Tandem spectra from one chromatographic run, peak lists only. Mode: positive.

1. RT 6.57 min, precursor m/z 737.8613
125.000,3;
184.074,100;
185.077,44;
186.078,34;
187.080,5;
339.288,5;
340.293,6;
398.246,3;
399.249,3;
596.514,4;
735.207,5

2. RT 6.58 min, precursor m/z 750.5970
184.073,6;
266.283,3;
267.286,4;
279.270,3;
280.271,4;
363.289,3;
364.261,33;
365.264,41;
366.266,20;
385.274,53;
386.277,100;
387.280,75;
509.285,6;
510.286,6;
607.508,4;
608.511,8;
609.514,50;
732.521,8

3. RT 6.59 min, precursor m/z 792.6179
184.074,37;
605.549,11;
606.552,17;
607.556,73;
651.534,28;
734.568,100

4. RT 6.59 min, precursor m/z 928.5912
184.073,11;
734.568,100;
928.594,24

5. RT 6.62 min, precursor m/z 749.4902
264.267,2;
266.283,5;
267.288,3;
279.267,3;
280.272,3;
364.259,46;
365.263,33;
385.273,85;
386.276,100;
508.280,5;
509.283,6;
546.519,3;
607.506,6;
608.507,43;
731.506,6

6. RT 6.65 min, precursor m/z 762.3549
86.098,3;
125.000,5;
184.074,100;
185.076,22;
186.078,4

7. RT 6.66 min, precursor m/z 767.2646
131.082,4;
184.075,6;
339.285,3;
341.304,9;
623.532,4;
625.516,100;
626.520,41

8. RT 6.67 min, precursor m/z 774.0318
184.074,22;
185.075,3;
292.302,3;
305.282,3;
311.258,4;
339.297,4;
385.274,100;
390.275,46;
508.283,10;
575.512,3;
576.497,7;
633.524,32;
760.559,3;
761.579,9;
762.592,6;
764.610,3;
768.598,3;
769.586,3

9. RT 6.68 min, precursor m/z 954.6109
184.073,11;
760.585,100;
954.611,19

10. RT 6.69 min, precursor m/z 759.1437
124.999,5;
184.073,100;
185.077,17;
740.611,3;
756.184,4

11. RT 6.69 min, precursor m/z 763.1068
86.098,2;
125.000,5;
184.073,100;
185.076,33;
186.078,14;
760.148,3

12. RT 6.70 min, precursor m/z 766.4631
184.074,8;
185.076,3;
186.075,3;
341.309,3;
625.514,100;
762.594,2;
763.619,6

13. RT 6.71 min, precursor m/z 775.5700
292.300,3;
293.305,2;
305.283,2;
385.274,89;
386.278,100;
390.277,50;
391.280,40;
508.282,6;
509.287,7;
633.523,5;
634.527,55;
757.533,7;
773.046,2

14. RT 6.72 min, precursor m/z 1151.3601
184.073,6;
599.505,2;
723.491,7;
760.581,95;
761.578,4;
782.562,100;
783.577,5;
1151.363,26

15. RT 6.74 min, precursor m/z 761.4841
86.098,3;
125.000,6;
184.073,100;
185.076,31;
759.140,9

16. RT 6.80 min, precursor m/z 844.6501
184.074,12;
786.599,100;
844.651,15

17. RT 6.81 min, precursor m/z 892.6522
184.075,10;
589.546,4;
707.596,23;
786.608,3;
834.592,100

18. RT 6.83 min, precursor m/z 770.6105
184.074,5;
250.253,2;
262.253,18;
339.289,3;
560.539,7;
572.538,33;
574.556,4;
590.547,42;
608.559,4;
627.537,3;
628.538,3;
629.540,25;
752.601,100;
770.604,67

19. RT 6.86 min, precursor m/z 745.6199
184.075,39;
264.270,5;
530.530,3;
548.540,10;
603.534,5;
604.538,68;
710.593,24;
727.610,1;
728.599,15;
745.616,100

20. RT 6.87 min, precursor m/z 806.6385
184.075,31;
185.079,2;
578.510,4;
607.560,3;
621.567,10;
651.537,21;
665.546,3;
748.582,100;
788.591,4;
788.618,6

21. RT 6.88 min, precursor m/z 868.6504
184.075,11;
683.594,18;
810.599,100

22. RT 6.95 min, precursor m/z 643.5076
149.070,6;
436.402,3;
436.425,3;
496.439,5;
513.447,100;
625.496,71;
625.524,4;
643.501,19

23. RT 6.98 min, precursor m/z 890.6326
184.073,4;
185.076,2;
262.252,6;
264.268,4;
587.533,14;
612.626,4;
614.645,4;
630.615,25;
653.545,8;
653.565,5;
705.578,5;
792.670,69;
810.661,3;
810.683,14;
830.476,2;
872.580,3;
872.625,5;
890.625,100

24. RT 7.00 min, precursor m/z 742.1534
184.083,62;
262.257,46;
341.308,42;
362.291,33;
363.280,27;
364.284,33;
379.285,11;
526.543,13;
544.541,13;
600.543,28;
626.508,57;
627.521,100;
683.488,60;
724.599,15;
737.529,93

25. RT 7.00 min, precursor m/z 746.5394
86.098,3;
125.000,5;
184.074,100;
508.377,3;
603.532,6;
604.537,14;
605.541,57;
744.200,8

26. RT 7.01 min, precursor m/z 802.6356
184.074,20;
387.290,2;
388.260,3;
390.279,4;
413.305,10;
415.319,4;
603.529,9;
661.553,5;
744.588,100;
775.599,3

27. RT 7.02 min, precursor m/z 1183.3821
746.618,8;
747.611,5;
831.022,5;
887.573,9;
902.461,5;
937.120,7;
993.645,8;
1050.192,15;
1050.707,6;
1087.328,9;
1120.359,37;
1120.693,6;
1123.721,6;
1139.364,6;
1173.262,14;
1173.789,5;
1178.042,6;
1183.387,100

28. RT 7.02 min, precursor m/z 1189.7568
289.152,7;
614.330,5;
937.111,5;
937.610,8;
994.155,6;
1050.691,8;
1088.007,9;
1120.695,17;
1121.025,39;
1124.224,8;
1140.044,5;
1173.767,10;
1174.256,6;
1178.048,7;
1178.377,11;
1183.719,32;
1184.055,100;
1184.387,9

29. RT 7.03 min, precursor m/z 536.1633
73.055,4;
149.038,22;
207.039,19;
281.052,81;
299.058,9;
324.992,3;
415.045,16;
415.060,7;
503.102,45;
519.114,4;
519.143,12;
536.168,100

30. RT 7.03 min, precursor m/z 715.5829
278.287,4;
325.274,35;
326.277,30;
337.274,8;
338.276,10;
339.290,94;
340.293,100;
376.261,49;
377.265,40;
378.278,5;
390.277,14;
391.282,17;
462.297,6;
463.298,6;
573.522,6;
574.526,75;
697.531,9;
713.247,4

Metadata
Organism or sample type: Mus musculus
Sample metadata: material: Sciatic Nerve; genotype: db/m control; method: positive ion mode; health: control
Project: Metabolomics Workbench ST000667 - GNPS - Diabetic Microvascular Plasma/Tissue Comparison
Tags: Metabolomics Workbench, ST000667, MS analysis
